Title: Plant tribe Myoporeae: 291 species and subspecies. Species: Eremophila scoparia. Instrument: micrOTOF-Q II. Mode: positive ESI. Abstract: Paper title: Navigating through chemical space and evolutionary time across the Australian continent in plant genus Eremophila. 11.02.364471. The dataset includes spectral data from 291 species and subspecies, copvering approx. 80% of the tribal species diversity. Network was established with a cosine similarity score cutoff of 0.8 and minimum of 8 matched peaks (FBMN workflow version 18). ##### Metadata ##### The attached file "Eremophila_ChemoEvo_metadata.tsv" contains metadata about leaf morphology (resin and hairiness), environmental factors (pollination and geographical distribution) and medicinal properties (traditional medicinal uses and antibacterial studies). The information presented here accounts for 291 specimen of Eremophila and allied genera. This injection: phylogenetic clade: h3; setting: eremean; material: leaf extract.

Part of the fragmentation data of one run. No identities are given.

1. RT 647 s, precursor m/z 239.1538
	67.0536 / 11
	69.0695 / 17
	79.0532 / 20
	81.0702 / 33
	85.0658 / 16
	91.0543 / 23
	93.0700 / 60
	95.0856 / 46
	105.0697 / 48
	107.0860 / 53
	109.0627 / 22
	109.1015 / 20
	111.0798 / 8
	117.0689 / 25
	119.0877 / 28
	121.1042 / 8
	123.1149 / 11
	131.0881 / 8
	133.1010 / 35
	135.1166 / 100
	136.1205 / 14
	137.1304 / 8
	147.1193 / 12
	149.1307 / 11
	161.1354 / 9
	163.1133 / 53
	175.1483 / 13
	185.1290 / 8

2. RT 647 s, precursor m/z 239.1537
	67.0533 / 13
	69.0691 / 15
	79.0526 / 14
	81.0692 / 24
	91.0543 / 12
	93.0695 / 69
	95.0851 / 51
	105.0695 / 42
	107.0857 / 45
	108.0935 / 7
	109.0634 / 15
	109.0988 / 22
	117.0684 / 15
	119.0865 / 29
	120.0886 / 7
	121.1026 / 8
	123.0784 / 8
	123.1163 / 9
	133.1023 / 31
	135.1168 / 100
	136.1252 / 8
	145.1042 / 7
	147.1145 / 7
	159.1156 / 9
	161.1337 / 9
	163.1102 / 26
	164.1139 / 8
	175.1484 / 23

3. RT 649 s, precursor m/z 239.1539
	67.0551 / 11
	69.0691 / 21
	79.0557 / 11
	81.0693 / 26
	83.0472 / 8
	85.0626 / 9
	91.0518 / 18
	93.0704 / 42
	95.0853 / 47
	105.0713 / 35
	107.0845 / 59
	109.0639 / 22
	109.1014 / 37
	117.0703 / 15
	119.0858 / 29
	121.0985 / 13
	123.1152 / 8
	133.1013 / 35
	134.1064 / 8
	135.1169 / 100
	136.1176 / 14
	137.0950 / 14
	145.1002 / 10
	147.1249 / 8
	149.1380 / 8
	161.1320 / 12
	163.1111 / 32
	175.1501 / 30

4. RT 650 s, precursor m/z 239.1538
	67.0513 / 9
	69.0684 / 16
	71.0495 / 10
	79.0550 / 10
	81.0687 / 24
	85.0622 / 8
	91.0556 / 12
	93.0693 / 54
	94.0745 / 8
	95.0858 / 39
	105.0696 / 30
	107.0852 / 27
	109.0640 / 12
	109.1012 / 32
	117.0701 / 10
	119.0857 / 30
	121.0669 / 7
	121.0999 / 18
	123.1177 / 11
	133.1005 / 21
	134.1066 / 9
	135.1169 / 100
	136.1217 / 14
	143.0841 / 6
	161.1337 / 10
	163.1114 / 32
	164.1106 / 7
	175.1490 / 18

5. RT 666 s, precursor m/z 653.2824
	119.0448 / 6
	121.1014 / 12
	122.0972 / 8
	147.0423 / 100
	148.0531 / 8
	149.0951 / 30
	233.1702 / 5
	469.1679 / 7
	471.2576 / 5
	617.2551 / 5

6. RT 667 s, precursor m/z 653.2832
	121.1019 / 18
	147.0448 / 100
	148.0433 / 13
	149.0965 / 27
	167.1097 / 6
	177.0553 / 10
	303.0832 / 5
	470.2206 / 6
	471.2324 / 6
	487.2138 / 5
	489.2288 / 7

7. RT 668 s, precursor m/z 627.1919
	133.1003 / 9
	135.0720 / 4
	137.0956 / 9
	145.0309 / 4
	177.0548 / 100
	178.0609 / 11
	179.0534 / 4
	191.1425 / 22
	192.1437 / 4
	195.0672 / 3
	201.1546 / 4
	209.1484 / 4
	253.1500 / 4
	339.1064 / 7
	340.1117 / 4
	419.0658 / 7

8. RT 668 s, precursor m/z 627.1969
	133.1021 / 6
	137.0954 / 4
	145.0327 / 4
	149.1443 / 2
	177.0553 / 100
	178.0560 / 13
	179.0640 / 2
	191.1431 / 21
	192.1465 / 3
	209.1497 / 2
	339.1039 / 6
	345.2271 / 3
	475.2852 / 2

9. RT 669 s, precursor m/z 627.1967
	107.0823 / 3
	133.0995 / 6
	135.0795 / 2
	145.0290 / 5
	149.1309 / 2
	177.0544 / 100
	178.0576 / 11
	191.1447 / 19
	192.1489 / 4
	339.1155 / 5

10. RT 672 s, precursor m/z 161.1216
	65.0371 / 10
	65.0647 / 6
	67.0549 / 8
	77.0379 / 18
	79.0561 / 36
	81.0690 / 52
	82.0764 / 5
	91.0532 / 91
	92.0551 / 12
	93.0692 / 26
	94.0706 / 6
	95.0903 / 8
	103.0574 / 18
	104.0653 / 17
	105.0718 / 100
	106.0748 / 8
	107.0886 / 5
	115.0533 / 10
	117.0696 / 32
	118.0755 / 7
	119.0866 / 68
	120.0881 / 13
	129.0668 / 7
	131.0824 / 13
	133.0992 / 17
	159.1331 / 5

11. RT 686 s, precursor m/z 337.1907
	67.0501 / 7
	81.0712 / 5
	83.0499 / 29
	91.0712 / 5
	95.0853 / 11
	107.0845 / 14
	109.1043 / 6
	119.0471 / 6
	119.0863 / 72
	120.0916 / 9
	121.0647 / 5
	133.1001 / 95
	134.1010 / 9
	135.0807 / 56
	145.1043 / 7
	147.0800 / 49
	157.1020 / 11
	159.1145 / 7
	161.0964 / 43
	162.0980 / 5
	173.1315 / 11
	175.1090 / 13
	175.1474 / 23
	175.1904 / 6
	189.1606 / 6
	199.1520 / 7
	217.1568 / 100
	218.1613 / 23

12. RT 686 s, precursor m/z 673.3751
	123.0756 / 5
	133.1029 / 9
	135.0827 / 4
	147.0411 / 5
	199.1417 / 4
	217.1590 / 70
	218.1609 / 13
	277.1797 / 100
	278.1813 / 16
	319.1763 / 4
	337.1906 / 10
	620.4131 / 4

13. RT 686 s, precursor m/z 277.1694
	69.0710 / 17
	79.0541 / 15
	81.0699 / 17
	91.0515 / 17
	93.0678 / 14
	95.0849 / 38
	105.0690 / 35
	107.0850 / 35
	109.0659 / 16
	109.1009 / 19
	119.0865 / 54
	121.1001 / 54
	123.0802 / 38
	133.1008 / 96
	134.1042 / 16
	135.0815 / 100
	143.0859 / 14
	145.1001 / 19
	147.1144 / 19
	157.1000 / 27
	159.1170 / 43
	161.0948 / 30
	173.1320 / 20
	175.1142 / 21
	175.1469 / 35
	189.1595 / 16
	199.1478 / 19
	217.1605 / 18

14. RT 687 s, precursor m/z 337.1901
	69.0339 / 4
	69.0698 / 5
	83.0493 / 30
	95.0859 / 13
	105.0709 / 5
	107.0858 / 12
	109.0626 / 5
	109.1013 / 5
	119.0849 / 68
	120.0910 / 7
	121.0648 / 8
	121.0983 / 4
	133.1009 / 75
	134.1035 / 10
	135.0797 / 49
	136.0826 / 6
	147.0814 / 27
	148.0822 / 6
	157.0997 / 9
	159.1148 / 6
	161.0966 / 40
	162.0994 / 4
	173.1321 / 10
	175.1108 / 17
	175.1479 / 24
	199.1476 / 8
	217.1581 / 100
	218.1596 / 19

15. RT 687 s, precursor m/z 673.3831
	95.0858 / 3
	121.0683 / 2
	133.1024 / 10
	135.0818 / 4
	147.0833 / 2
	147.1096 / 2
	161.0986 / 4
	199.1417 / 4
	217.1582 / 100
	218.1623 / 21
	219.1665 / 2
	236.1809 / 3
	277.1788 / 97
	278.1783 / 18
	337.2049 / 17
	338.2051 / 4
	380.3840 / 2
	490.5287 / 2

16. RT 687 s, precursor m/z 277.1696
	69.0327 / 14
	81.0686 / 23
	83.0474 / 16
	93.0694 / 28
	95.0512 / 14
	95.0836 / 27
	105.0684 / 33
	107.0847 / 53
	109.0674 / 25
	109.0999 / 22
	119.0857 / 60
	121.0650 / 14
	121.1018 / 25
	123.0797 / 36
	133.1006 / 100
	135.0799 / 96
	145.0989 / 12
	147.0790 / 16
	147.1210 / 18
	149.0966 / 12
	157.1020 / 18
	159.1183 / 41
	161.0961 / 57
	173.1360 / 14
	175.1479 / 44
	189.1649 / 16
	199.1479 / 15
	217.1575 / 32

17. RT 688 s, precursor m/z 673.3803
	133.1012 / 12
	135.0832 / 4
	161.0947 / 2
	217.1584 / 100
	218.1614 / 13
	277.1797 / 65
	278.1804 / 14
	337.2003 / 24
	338.2048 / 4

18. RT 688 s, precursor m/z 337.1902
	69.0690 / 7
	83.0488 / 30
	95.0852 / 14
	105.0701 / 4
	107.0850 / 12
	109.0645 / 3
	109.1008 / 4
	119.0859 / 65
	120.0892 / 6
	121.0652 / 10
	121.1007 / 6
	133.1013 / 78
	134.1042 / 7
	135.0805 / 49
	136.0835 / 4
	147.0807 / 28
	148.0849 / 4
	157.1026 / 7
	161.0962 / 37
	162.1006 / 7
	173.1320 / 7
	175.1111 / 12
	175.1473 / 20
	176.1526 / 4
	189.1632 / 4
	199.1476 / 8
	217.1582 / 100
	218.1624 / 13

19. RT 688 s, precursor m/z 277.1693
	81.0692 / 19
	83.0482 / 17
	93.0691 / 11
	95.0853 / 29
	105.0715 / 26
	107.0858 / 46
	109.0628 / 22
	109.1017 / 25
	119.0868 / 59
	121.0645 / 29
	121.1018 / 30
	123.0797 / 28
	131.0856 / 13
	133.1011 / 100
	135.0808 / 53
	143.0873 / 16
	145.1016 / 17
	147.0835 / 16
	147.1177 / 18
	157.1033 / 13
	159.1157 / 13
	161.0963 / 56
	173.1339 / 13
	175.1169 / 18
	175.1442 / 28
	189.1681 / 12
	199.1473 / 15
	217.1595 / 25

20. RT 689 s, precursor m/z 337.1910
	69.0693 / 6
	83.0487 / 30
	95.0861 / 14
	97.0649 / 4
	105.0708 / 4
	107.0858 / 12
	109.0654 / 4
	109.1008 / 4
	119.0854 / 68
	120.0898 / 6
	121.0653 / 11
	121.1006 / 4
	133.1013 / 87
	134.1044 / 10
	135.0808 / 51
	136.0833 / 6
	147.0809 / 29
	148.0819 / 4
	157.1012 / 9
	159.1156 / 4
	161.0963 / 40
	162.0993 / 6
	173.1320 / 6
	175.1125 / 12
	175.1472 / 23
	199.1481 / 6
	217.1586 / 100
	218.1623 / 14

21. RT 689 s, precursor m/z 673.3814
	133.1004 / 9
	135.0802 / 5
	161.0975 / 2
	217.1583 / 100
	218.1612 / 15
	277.1792 / 60
	278.1838 / 11
	337.2009 / 22
	338.2016 / 5

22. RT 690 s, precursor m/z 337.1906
	69.0336 / 3
	69.0690 / 5
	83.0488 / 30
	95.0854 / 16
	105.0688 / 3
	107.0857 / 9
	109.0643 / 4
	109.1026 / 4
	119.0854 / 64
	120.0881 / 6
	121.0645 / 9
	121.1002 / 6
	133.1013 / 82
	134.1063 / 6
	135.0804 / 49
	136.0827 / 4
	147.0804 / 27
	157.1009 / 8
	161.0966 / 41
	162.1003 / 6
	173.1330 / 6
	175.1113 / 13
	175.1476 / 21
	176.1493 / 3
	189.1624 / 4
	199.1479 / 6
	217.1587 / 100
	218.1616 / 15

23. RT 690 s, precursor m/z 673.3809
	133.1003 / 8
	135.0811 / 5
	161.0954 / 3
	217.1585 / 100
	218.1615 / 16
	277.1792 / 55
	278.1823 / 9
	337.2004 / 24
	338.2057 / 4

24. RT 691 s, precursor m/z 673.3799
	119.0850 / 3
	133.1014 / 8
	135.0800 / 4
	161.0971 / 2
	217.1589 / 100
	218.1620 / 15
	277.1795 / 55
	278.1819 / 10
	337.1993 / 22
	338.2044 / 5

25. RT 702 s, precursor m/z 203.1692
	77.0366 / 9
	79.0568 / 10
	81.0691 / 17
	91.0543 / 14
	93.0701 / 13
	95.0854 / 37
	105.0697 / 100
	106.0785 / 10
	107.0862 / 11
	109.1020 / 20
	115.0502 / 7
	119.0857 / 48
	120.0878 / 6
	123.1200 / 7
	131.0891 / 9
	132.0939 / 7
	133.0991 / 31
	134.1144 / 6
	145.1016 / 19
	147.1165 / 24
	159.1205 / 6
	161.1295 / 7

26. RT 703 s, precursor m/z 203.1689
	65.0403 / 8
	67.0525 / 13
	69.0682 / 11
	79.0520 / 19
	81.0703 / 31
	82.0715 / 6
	83.0843 / 7
	91.0527 / 25
	93.0695 / 9
	95.0868 / 16
	105.0696 / 100
	106.0741 / 9
	107.0851 / 31
	109.1007 / 15
	117.0713 / 9
	119.0843 / 57
	120.0870 / 8
	121.1044 / 13
	123.1161 / 7
	131.0829 / 15
	133.1008 / 61
	145.0979 / 14
	146.1087 / 6
	147.1208 / 34
	148.1508 / 9
	159.1194 / 6
	161.1316 / 17
	174.1320 / 6

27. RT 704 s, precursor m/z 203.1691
	67.0530 / 11
	69.0700 / 8
	77.0379 / 4
	79.0547 / 9
	81.0700 / 20
	91.0551 / 19
	93.0695 / 16
	95.0852 / 20
	105.0699 / 100
	106.0763 / 7
	107.0849 / 16
	109.1010 / 11
	117.0667 / 5
	119.0857 / 51
	120.0859 / 4
	121.1017 / 11
	123.1165 / 6
	131.0875 / 7
	133.1019 / 65
	134.1054 / 8
	135.1128 / 5
	145.1032 / 8
	147.1177 / 27
	148.1216 / 6
	159.1154 / 3
	160.1251 / 5
	161.1313 / 9
	175.1476 / 3

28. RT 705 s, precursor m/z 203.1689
	67.0550 / 10
	69.0697 / 9
	77.0392 / 5
	79.0535 / 11
	81.0704 / 20
	83.0848 / 4
	91.0535 / 18
	93.0701 / 12
	95.0862 / 23
	103.0543 / 3
	105.0699 / 100
	106.0741 / 7
	107.0868 / 10
	109.1024 / 12
	117.0707 / 3
	119.0858 / 47
	120.0895 / 5
	121.1008 / 10
	123.1171 / 4
	131.0845 / 7
	133.1015 / 59
	134.1053 / 7
	145.1015 / 10
	147.1172 / 28
	148.1200 / 5
	160.1230 / 5
	161.1321 / 10
	175.1494 / 3

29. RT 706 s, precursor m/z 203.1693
	67.0539 / 11
	69.0700 / 8
	77.0372 / 5
	79.0532 / 8
	81.0702 / 20
	83.0883 / 2
	91.0546 / 18
	93.0699 / 14
	95.0851 / 25
	105.0699 / 100
	106.0733 / 9
	107.0848 / 11
	109.1017 / 13
	117.0691 / 4
	119.0858 / 45
	120.0905 / 3
	121.1021 / 10
	123.1162 / 3
	131.0849 / 7
	133.1004 / 66
	134.1077 / 6
	135.1167 / 3
	145.1026 / 9
	147.1175 / 28
	148.1205 / 4
	159.1168 / 3
	160.1254 / 5
	161.1337 / 10

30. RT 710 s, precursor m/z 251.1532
	67.0531 / 11
	79.0535 / 9
	105.0700 / 31
	107.0878 / 8
	119.0856 / 20
	121.0655 / 12
	121.1000 / 10
	133.1010 / 24
	135.1129 / 12
	143.1080 / 7
	145.1028 / 27
	147.1156 / 100
	148.1178 / 10
	149.0938 / 10
	149.1210 / 9
	157.1078 / 9
	158.0819 / 9
	160.0855 / 6
	163.1093 / 8
	173.0943 / 9
	175.1114 / 46
	176.1152 / 7
	187.1472 / 9
	191.1408 / 10
	197.1337 / 8
	205.1583 / 8
	215.1369 / 12
	235.1781 / 7

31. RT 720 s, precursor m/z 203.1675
	67.0540 / 15
	69.0694 / 10
	77.0388 / 8
	79.0541 / 16
	81.0667 / 26
	82.0697 / 6
	84.0879 / 6
	91.0551 / 33
	93.0705 / 17
	95.0843 / 22
	105.0699 / 100
	106.0731 / 9
	107.0844 / 26
	109.1030 / 13
	117.0669 / 10
	119.0852 / 83
	120.0878 / 7
	121.1006 / 10
	131.0861 / 15
	133.1011 / 38
	134.1088 / 7
	145.1014 / 21
	147.1168 / 57
	148.1166 / 7
	159.1185 / 10
	161.1320 / 40
	162.1313 / 7
	173.1306 / 10

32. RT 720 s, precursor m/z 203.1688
	67.0551 / 16
	69.0699 / 40
	77.0410 / 10
	79.0579 / 16
	81.0685 / 35
	91.0554 / 28
	92.0551 / 6
	93.0702 / 24
	95.0859 / 36
	105.0704 / 100
	106.0746 / 12
	107.0872 / 20
	109.1029 / 21
	117.0695 / 20
	118.0809 / 9
	119.0870 / 82
	121.1040 / 18
	131.0818 / 15
	132.0892 / 6
	133.1002 / 45
	134.1114 / 7
	135.1186 / 5
	145.1030 / 22
	147.1157 / 61
	148.1207 / 10
	160.1242 / 17
	161.1308 / 46
	173.1403 / 9

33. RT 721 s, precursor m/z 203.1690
	67.0530 / 7
	69.0686 / 16
	79.0529 / 13
	81.0689 / 16
	91.0545 / 15
	92.0586 / 3
	93.0686 / 12
	95.0870 / 21
	105.0696 / 100
	106.0737 / 7
	107.0854 / 13
	109.1020 / 17
	117.0685 / 5
	119.0866 / 62
	120.0877 / 6
	121.1016 / 9
	131.0838 / 6
	133.1009 / 41
	134.1046 / 5
	135.1127 / 4
	145.1010 / 17
	146.1075 / 4
	147.1169 / 55
	148.1249 / 4
	159.1180 / 4
	160.1270 / 9
	161.1316 / 25
	173.1329 / 4

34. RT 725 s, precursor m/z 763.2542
	137.0582 / 7
	149.0966 / 100
	150.0995 / 7
	151.1041 / 4
	201.1097 / 5
	219.1101 / 6
	286.1448 / 5
	311.1466 / 19
	312.1656 / 4
	325.1630 / 5
	337.1329 / 7
	355.1587 / 20
	356.1441 / 5
	357.1545 / 4
	391.1057 / 5
	399.2874 / 4
	683.3267 / 4

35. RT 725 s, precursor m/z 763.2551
	147.9783 / 3
	149.0963 / 100
	150.0992 / 15
	151.0721 / 5
	168.1063 / 3
	175.0746 / 3
	189.9287 / 4
	201.0876 / 4
	202.0977 / 3
	235.0950 / 5
	249.1209 / 7
	250.1119 / 3
	311.1490 / 9
	311.2112 / 5
	312.1591 / 5
	337.1405 / 6
	355.1479 / 32
	356.1525 / 9
	371.1404 / 4

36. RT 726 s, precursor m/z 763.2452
	147.0751 / 7
	149.0964 / 100
	150.0972 / 13
	151.0869 / 5
	167.1083 / 5
	175.0735 / 6
	177.0820 / 7
	219.0963 / 8
	233.1174 / 9
	249.1128 / 5
	263.1855 / 5
	293.1318 / 5
	311.1421 / 18
	337.1377 / 10
	355.1532 / 27
	356.1513 / 7

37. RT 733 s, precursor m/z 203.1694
	67.0552 / 23
	69.0688 / 18
	77.0361 / 9
	79.0539 / 19
	81.0679 / 17
	91.0533 / 44
	92.0551 / 6
	93.0720 / 16
	95.0853 / 29
	105.0698 / 100
	107.0859 / 19
	109.1009 / 14
	117.0740 / 6
	119.0862 / 51
	120.0888 / 17
	121.0979 / 19
	123.1229 / 7
	131.0878 / 23
	133.1021 / 31
	134.1086 / 6
	135.1148 / 6
	145.1003 / 23
	146.0993 / 8
	147.1176 / 33
	148.1193 / 11
	159.1163 / 12
	160.1222 / 5
	161.1339 / 10

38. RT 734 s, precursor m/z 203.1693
	67.0537 / 25
	69.0695 / 20
	79.0544 / 24
	81.0692 / 23
	91.0546 / 40
	93.0716 / 24
	95.0852 / 38
	105.0705 / 100
	106.0775 / 8
	107.0839 / 35
	109.1011 / 30
	117.0705 / 20
	119.0868 / 78
	120.0881 / 8
	121.1013 / 11
	123.1198 / 7
	130.0814 / 6
	131.0849 / 32
	132.0917 / 12
	133.1006 / 44
	135.1150 / 8
	145.1010 / 54
	147.1143 / 45
	159.1217 / 15
	160.1195 / 8
	161.1315 / 16
	162.1381 / 7
	173.1337 / 14

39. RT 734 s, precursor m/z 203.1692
	67.0540 / 28
	69.0688 / 15
	79.0543 / 14
	81.0703 / 28
	91.0544 / 39
	93.0693 / 24
	95.0859 / 38
	105.0698 / 100
	106.0729 / 8
	107.0869 / 22
	109.1024 / 24
	117.0680 / 10
	119.0847 / 85
	120.0872 / 11
	121.0996 / 11
	123.1154 / 10
	131.0879 / 21
	132.0897 / 6
	133.1010 / 48
	135.1167 / 7
	145.1028 / 34
	146.1055 / 5
	147.1160 / 49
	148.1233 / 14
	159.1161 / 19
	160.1232 / 15
	161.1331 / 23
	173.1297 / 14

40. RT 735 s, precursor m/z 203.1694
	67.0545 / 31
	69.0702 / 18
	77.0389 / 6
	79.0540 / 24
	81.0689 / 30
	91.0548 / 40
	92.0550 / 6
	93.0705 / 29
	95.0845 / 50
	105.0707 / 100
	106.0755 / 7
	107.0861 / 27
	109.1008 / 30
	117.0695 / 12
	118.0784 / 7
	119.0854 / 94
	120.0884 / 9
	121.1033 / 26
	123.1171 / 10
	131.0889 / 18
	132.0907 / 9
	133.1010 / 48
	145.1022 / 38
	147.1180 / 62
	148.1191 / 9
	159.1180 / 23
	160.1247 / 9
	161.1326 / 22

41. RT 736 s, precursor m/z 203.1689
	67.0546 / 19
	69.0694 / 9
	79.0535 / 9
	81.0688 / 25
	91.0553 / 39
	93.0690 / 22
	95.0851 / 51
	105.0694 / 100
	106.0767 / 12
	107.0853 / 26
	109.1029 / 31
	117.0691 / 14
	119.0860 / 85
	120.0917 / 12
	121.1016 / 11
	122.1064 / 6
	123.1176 / 6
	131.0847 / 23
	132.0917 / 11
	133.1011 / 40
	134.1030 / 7
	145.1020 / 30
	146.1078 / 7
	147.1171 / 48
	159.1206 / 15
	160.1236 / 10
	161.1304 / 18
	174.1364 / 6

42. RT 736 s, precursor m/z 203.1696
	67.0552 / 21
	69.0697 / 21
	79.0535 / 8
	81.0693 / 32
	91.0538 / 45
	93.0685 / 28
	95.0869 / 28
	105.0695 / 100
	106.0743 / 11
	107.0850 / 35
	109.1016 / 24
	117.0689 / 10
	119.0850 / 76
	120.0876 / 9
	121.1001 / 11
	129.0682 / 5
	131.0840 / 20
	132.0915 / 6
	133.1017 / 34
	134.1067 / 5
	135.1168 / 9
	145.1018 / 24
	146.0997 / 8
	147.1164 / 36
	148.1235 / 9
	159.1189 / 13
	160.1252 / 8
	161.1333 / 9

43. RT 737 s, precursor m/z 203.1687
	67.0548 / 19
	69.0698 / 15
	77.0359 / 6
	79.0529 / 14
	81.0693 / 36
	91.0540 / 38
	93.0701 / 19
	95.0857 / 28
	105.0704 / 100
	106.0758 / 8
	107.0867 / 17
	109.1008 / 28
	117.0690 / 9
	119.0857 / 72
	120.0900 / 13
	121.1021 / 21
	131.0830 / 20
	133.1029 / 48
	134.1092 / 5
	145.1009 / 28
	147.1174 / 46
	148.1217 / 5
	159.1201 / 6
	160.1234 / 9
	161.1345 / 22
	173.1346 / 16
	174.1373 / 6
	188.1507 / 5

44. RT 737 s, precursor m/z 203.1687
	67.0530 / 33
	69.0684 / 28
	79.0539 / 22
	81.0694 / 27
	91.0545 / 40
	93.0713 / 29
	95.0867 / 45
	105.0699 / 100
	106.0715 / 13
	107.0871 / 29
	109.1011 / 33
	117.0710 / 15
	119.0859 / 100
	120.0893 / 13
	121.0991 / 15
	129.0698 / 7
	131.0867 / 30
	133.1007 / 50
	134.1052 / 9
	135.1166 / 10
	145.1035 / 35
	146.1092 / 16
	147.1162 / 47
	148.1199 / 10
	159.1224 / 12
	160.1275 / 8
	161.1335 / 18
	173.1320 / 7

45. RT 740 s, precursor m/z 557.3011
	107.0877 / 6
	135.0844 / 8
	145.1042 / 8
	147.0783 / 6
	157.1058 / 5
	161.0955 / 21
	173.0960 / 33
	175.1120 / 19
	177.0925 / 9
	187.1213 / 12
	201.1641 / 6
	213.1060 / 7
	215.1444 / 100
	216.1481 / 16
	229.1192 / 6
	233.1549 / 46
	246.1421 / 5
	251.1596 / 9
	497.3396 / 5

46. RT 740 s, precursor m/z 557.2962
	69.0700 / 7
	85.0652 / 5
	105.0772 / 6
	107.0867 / 7
	127.0753 / 5
	135.0849 / 8
	145.0977 / 5
	149.0943 / 5
	159.0771 / 6
	161.0934 / 8
	162.0976 / 9
	165.0929 / 5
	173.0978 / 36
	174.0962 / 7
	175.1120 / 15
	177.0934 / 11
	187.1187 / 5
	189.1381 / 5
	193.1214 / 5
	215.1428 / 100
	216.1428 / 19
	233.1551 / 60
	234.1523 / 5
	247.1366 / 6
	251.1643 / 12
	252.1690 / 7

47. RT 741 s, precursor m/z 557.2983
	69.0676 / 5
	121.0754 / 4
	135.0817 / 5
	145.0963 / 4
	159.0831 / 4
	161.0961 / 17
	165.1069 / 5
	173.0937 / 22
	175.1114 / 17
	177.0884 / 9
	187.1430 / 8
	215.1445 / 100
	216.1504 / 13
	233.1521 / 37
	234.1585 / 8
	251.1625 / 14
	273.0486 / 3

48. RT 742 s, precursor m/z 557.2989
	69.0675 / 8
	105.0706 / 6
	135.0819 / 4
	147.0857 / 6
	161.0945 / 13
	173.0927 / 30
	175.1061 / 13
	177.0938 / 8
	187.1097 / 10
	189.1241 / 5
	194.1362 / 4
	215.1438 / 100
	215.2616 / 4
	216.1435 / 18
	233.1522 / 41
	234.1537 / 8
	247.1353 / 7
	251.1632 / 9

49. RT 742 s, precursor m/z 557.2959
	107.0926 / 4
	135.0781 / 5
	159.0821 / 4
	161.0948 / 12
	173.0973 / 25
	174.1027 / 5
	175.1127 / 14
	187.1120 / 6
	201.1643 / 4
	215.1423 / 100
	216.1433 / 10
	233.1544 / 46
	251.1654 / 15

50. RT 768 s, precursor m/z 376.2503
	209.1283 / 38
	219.1178 / 18
	292.1948 / 61
	293.1895 / 57
	302.1871 / 100
	303.1874 / 22

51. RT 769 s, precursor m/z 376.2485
	69.0689 / 13
	113.0622 / 15
	121.0987 / 20
	123.0800 / 17
	209.1331 / 25
	218.1396 / 20
	249.1030 / 15
	275.1688 / 27
	292.2047 / 76
	293.1776 / 66
	294.1852 / 31
	302.1838 / 100
	303.1927 / 30
	358.2355 / 22
